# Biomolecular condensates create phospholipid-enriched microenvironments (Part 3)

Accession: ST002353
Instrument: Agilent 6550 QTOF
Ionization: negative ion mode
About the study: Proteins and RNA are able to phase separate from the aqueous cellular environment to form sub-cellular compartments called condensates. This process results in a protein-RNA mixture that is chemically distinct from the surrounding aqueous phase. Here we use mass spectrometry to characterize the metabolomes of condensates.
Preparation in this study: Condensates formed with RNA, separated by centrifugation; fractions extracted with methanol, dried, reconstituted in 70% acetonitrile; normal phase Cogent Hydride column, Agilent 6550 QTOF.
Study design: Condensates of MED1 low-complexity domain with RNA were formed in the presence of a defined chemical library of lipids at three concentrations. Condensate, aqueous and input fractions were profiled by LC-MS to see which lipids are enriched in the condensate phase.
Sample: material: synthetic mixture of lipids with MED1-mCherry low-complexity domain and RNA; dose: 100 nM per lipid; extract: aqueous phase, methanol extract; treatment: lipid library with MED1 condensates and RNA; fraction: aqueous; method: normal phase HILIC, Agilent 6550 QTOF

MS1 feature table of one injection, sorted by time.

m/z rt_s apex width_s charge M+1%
166.834 149 1.7e4 16 - -
154.870 149 1.6e4 16 - -
249.581 149 1.5e4 7 - -
182.015 149 1.5e4 5 - -
216.047 149 1.4e4 7 - -
242.037 149 1.3e4 8 - -
163.840 150 1.6e4 15 - -
288.076 150 1.6e4 8 - -
227.055 150 1.3e4 6 - -
241.574 151 3.0e4 14 - -
534.003 151 2.8e4 5 - -
161.843 151 2.7e4 25 - -
225.024 151 1.8e4 9 - -
267.065 151 1.6e4 6 - -
491.117 151 1.5e4 12 - -
265.048 151 1.4e4 5 - -
70.946 152 1.7e4 22 - -
285.005 152 1.6e4 9 - -
199.027 152 1.6e4 6 - -
455.120 153 2.7e4 20 - -
159.846 153 1.8e4 20 - -
591.058 154 3.9e4 5 - -
593.057 154 2.8e4 4 - -
555.220 154 2.7e4 23 - -
135.895 155 3.8e4 47 - -
316.044 155 2.7e4 39 - -
559.116 156 2.7e4 11 - -
441.104 157 3.0e4 18 - -
120.046 158 3.6e4 13 - -
665.354 158 3.5e4 20 - -
238.040 159 3.8e4 16 - -
120.067 159 3.4e4 5 - -
186.036 159 2.9e4 9 - -
154.966 162 3.0e4 10 - -
234.006 166 3.3e4 19 - -
200.023 166 2.7e4 6 - -
234.992 167 3.8e4 198 - -
267.015 167 3.4e4 47 - -
951.163 167 2.6e4 6 - -
132.954 168 3.3e4 17 - -
198.993 168 3.2e4 14 - -
607.143 168 2.4e4 13 - -
418.075 170 2.5e4 9 - -
252.015 172 3.4e4 42 - -
326.029 175 2.9e4 26 - -
689.001 176 2.9e4 19 - -
389.014 176 2.9e4 63 - -
165.020 176 2.7e4 21 - -
616.061 178 2.9e4 44 - -
325.178 178 2.7e4 14 - -
458.070 179 3.2e4 12 - -
249.977 182 3.7e4 172 - -
215.032 182 3.0e4 14 - -
80.965 183 3.3e4 12 - -
130.944 183 2.7e4 8 - -
243.018 185 2.6e4 5 - -
158.939 188 2.9e4 43 - -
100.004 190 3.6e4 91 - -
209.013 191 3.1e4 10 - -
223.027 196 3.8e4 11 - -
379.252 196 3.1e4 55 - -
351.220 196 2.7e4 15 - -
316.042 197 3.2e4 121 - -
72.993 213 3.6e4 211 - -
227.201 213 3.5e4 64 - -
215.032 213 3.3e4 12 - -
616.060 216 2.6e4 10 - -
170.082 219 3.2e4 22 - -
333.037 222 3.6e4 128 - -
195.993 225 3.3e4 5 - -
130.993 226 3.2e4 75 - -
209.012 227 2.7e4 4 - -
335.047 235 3.3e4 31 - -
343.005 240 3.4e4 133 - -
220.989 243 3.2e4 39 - -
641.088 249 3.4e4 87 - -
164.987 250 3.7e4 20 - -
389.050 254 3.1e4 46 - -
285.991 267 3.8e4 112 - -
340.003 267 3.3e4 151 - -
658.066 271 3.2e4 60 - -
158.939 273 3.2e4 45 - -
100.004 274 2.8e4 16 - -
389.014 274 2.7e4 15 - -
130.993 277 3.0e4 20 - -
88.004 292 2.9e4 25 - -
123.545 293 3.0e4 42 - -
292.945 294 3.0e4 19 - -
143.082 294 2.7e4 8 - -
638.094 297 2.8e4 8 - -
220.989 300 3.3e4 77 - -
523.049 301 2.8e4 12 - -
130.993 301 2.8e4 34 - -
473.032 303 3.5e4 63 - -
199.170 307 2.6e4 7 - -
168.989 309 2.8e4 24 - -
157.124 310 3.2e4 51 - -
194.906 319 2.8e4 21 - -
333.037 334 3.1e4 48 - -
94.981 335 3.2e4 15 - -
